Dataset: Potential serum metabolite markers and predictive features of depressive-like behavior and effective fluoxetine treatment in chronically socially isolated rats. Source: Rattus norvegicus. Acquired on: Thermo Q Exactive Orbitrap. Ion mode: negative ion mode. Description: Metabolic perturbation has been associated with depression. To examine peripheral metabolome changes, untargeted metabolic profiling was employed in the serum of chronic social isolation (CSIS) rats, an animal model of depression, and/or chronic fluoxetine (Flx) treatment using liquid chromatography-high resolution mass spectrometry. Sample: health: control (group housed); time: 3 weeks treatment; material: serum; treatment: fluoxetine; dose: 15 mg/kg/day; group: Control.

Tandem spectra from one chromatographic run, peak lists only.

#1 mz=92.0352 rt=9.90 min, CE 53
over 50%: 92.0353
5 to 20%: 89.5671 77.1661 58.2707

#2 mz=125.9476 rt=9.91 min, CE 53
over 50%: 72.9433 116.9008 90.1098 67.7727
20 to 50%: 64.5411

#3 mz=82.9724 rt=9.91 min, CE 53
over 50%: 54.3349 73.0341 57.4383 59.2518 51.5490

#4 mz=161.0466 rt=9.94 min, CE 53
over 50%: 160.8433

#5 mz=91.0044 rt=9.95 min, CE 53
over 50%: 68.7926 52.8119 59.8714

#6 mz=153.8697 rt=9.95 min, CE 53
over 50%: 153.8696
20 to 50%: 141.0386 76.9711
5 to 20%: 91.9218 87.1136 51.0680 60.0330

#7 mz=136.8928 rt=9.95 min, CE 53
over 50%: 136.8929
20 to 50%: 99.9270 93.0353

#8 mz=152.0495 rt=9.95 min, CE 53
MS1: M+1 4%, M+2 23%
over 50%: 73.5734 55.3648 90.7591 54.0845 60.0819

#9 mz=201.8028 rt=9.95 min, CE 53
over 50%: 164.8371
20 to 50%: 201.8044 193.1843 87.9039

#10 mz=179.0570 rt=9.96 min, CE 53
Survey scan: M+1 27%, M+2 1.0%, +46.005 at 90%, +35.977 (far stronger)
over 50%: 163.0413 119.0516
20 to 50%: 72.0095 92.0554 81.9547

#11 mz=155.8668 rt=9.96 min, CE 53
over 50%: 155.8670 100.0383 91.9736 55.9844

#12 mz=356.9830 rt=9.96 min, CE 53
over 50%: 252.3926 264.8802 136.3503 123.7420 142.9735 83.3367 86.5761 59.6103 121.1276 51.8282 88.4040 57.1111

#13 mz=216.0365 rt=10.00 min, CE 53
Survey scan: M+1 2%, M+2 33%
over 50%: 91.9747 180.0674 216.0373 175.6359 213.4790 95.5630 60.5133 90.5904 105.4887
20 to 50%: 55.7258

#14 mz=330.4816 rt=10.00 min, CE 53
over 50%: 277.4603 184.8839 275.5874 242.4614 185.3698 77.7809 60.7982 76.7103 67.3952

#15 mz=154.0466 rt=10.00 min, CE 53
over 50%: 118.9008 120.0934 64.9767

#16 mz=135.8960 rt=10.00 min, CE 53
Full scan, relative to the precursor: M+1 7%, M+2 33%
over 50%: 135.8961 75.0091
20 to 50%: 100.9270 76.0123 91.9739
5 to 20%: 57.9634

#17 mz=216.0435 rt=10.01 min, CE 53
over 50%: 136.5363 159.7034 78.5018 88.7130 74.2566 80.8978 60.7191 73.8628 79.5410 71.0393

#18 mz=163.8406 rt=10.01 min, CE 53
over 50%: 163.8409
5 to 20%: 123.1230 68.7941 72.4538 89.2368 59.4349 70.2391 63.9617 54.8339 50.1896

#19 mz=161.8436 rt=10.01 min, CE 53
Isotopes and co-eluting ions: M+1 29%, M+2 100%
over 50%: 161.8434
5 to 20%: 92.8948 87.3327 91.8673 59.6661 133.3048 146.5665 67.6500 83.1500 65.3282

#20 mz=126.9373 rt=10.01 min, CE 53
over 50%: 82.9465
5 to 20%: 116.0163 64.3110 50.7179 70.1093

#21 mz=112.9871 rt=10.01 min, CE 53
over 50%: 68.9958
20 to 50%: 85.0300
5 to 20%: 57.0344 84.0222

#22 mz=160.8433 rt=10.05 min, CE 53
over 50%: 160.8432
up to 5%: 91.9735 128.8537

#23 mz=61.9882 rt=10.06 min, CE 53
over 50%: 61.9883

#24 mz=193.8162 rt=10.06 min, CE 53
over 50%: 70.9462
20 to 50%: 158.8479 87.9732
5 to 20%: 91.9742 193.8155 120.1477 62.0731

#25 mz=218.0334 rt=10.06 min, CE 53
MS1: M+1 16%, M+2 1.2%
over 50%: 105.4168 127.9621 80.5536 63.7547 65.4687

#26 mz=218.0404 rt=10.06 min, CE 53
over 50%: 91.9736 99.0660 67.3951 57.9589

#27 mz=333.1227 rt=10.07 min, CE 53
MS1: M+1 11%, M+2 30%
over 50%: 91.9738 268.4496 97.8871 59.8132 69.4767 155.8788 108.1981
20 to 50%: 74.5044 51.6064

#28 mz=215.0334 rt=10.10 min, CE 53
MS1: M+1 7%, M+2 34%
over 50%: 215.0335 129.8825 107.3830 96.7665 121.8477 52.7597 60.7337 80.2965 62.1247 81.6000 55.3689
20 to 50%: 53.5305

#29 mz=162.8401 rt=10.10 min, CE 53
over 50%: 162.8403

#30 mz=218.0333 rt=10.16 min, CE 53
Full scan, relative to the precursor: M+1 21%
over 50%: 113.7212 97.0571 133.1255 124.1203 121.1729
